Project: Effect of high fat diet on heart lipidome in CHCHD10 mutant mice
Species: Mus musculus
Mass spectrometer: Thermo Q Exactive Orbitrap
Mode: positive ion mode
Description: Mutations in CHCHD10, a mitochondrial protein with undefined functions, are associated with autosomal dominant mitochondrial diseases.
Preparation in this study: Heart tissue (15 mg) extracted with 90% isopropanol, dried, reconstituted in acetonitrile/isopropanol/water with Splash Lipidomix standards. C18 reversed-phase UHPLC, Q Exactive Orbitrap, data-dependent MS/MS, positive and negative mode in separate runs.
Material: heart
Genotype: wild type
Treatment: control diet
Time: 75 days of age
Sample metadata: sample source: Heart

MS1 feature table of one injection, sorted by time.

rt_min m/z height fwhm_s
17.69 526.293 2.9e6 13
17.69 747.601 2.7e6 9
17.69 518.493 2.2e6 10
17.69 536.504 1.6e6 8
17.71 804.552 5.5e6 11
17.71 886.630 2.2e6 18
17.71 807.638 1.5e6 9
17.73 601.519 1.4e6 11
17.73 805.641 1.1e6 8
17.73 861.544 8.3e5 6
17.73 388.342 7.0e5 9
17.75 920.600 6.6e6 9
17.75 633.523 4.2e6 10
17.75 391.283 9.9e5 6
17.75 842.568 8.4e5 9
17.76 775.605 1.5e6 6
17.78 875.660 2.5e6 9
17.78 390.276 1.3e6 7
17.80 812.499 2.6e6 8
17.80 954.608 2.0e6 6
17.82 799.605 6.3e6 9
17.82 591.534 1.8e6 10
17.82 816.558 1.2e6 10
17.84 780.633 1.2e6 8
17.86 873.556 2.1e6 6
17.88 932.623 4.7e6 14
17.88 730.540 1.6e6 7
17.90 655.566 3.6e6 13
17.94 835.449 2.8e6 16
17.97 858.586 5.6e6 20
17.97 924.599 4.1e6 11
17.99 537.166 5.6e6 9
17.99 889.581 5.0e6 10
18.01 800.556 4.2e6 8
18.01 778.568 3.2e6 9
18.03 538.162 2.6e6 10
18.03 774.506 8.4e5 6
18.05 710.560 6.3e6 9
18.05 872.552 6.2e6 20
18.05 651.532 2.9e6 9
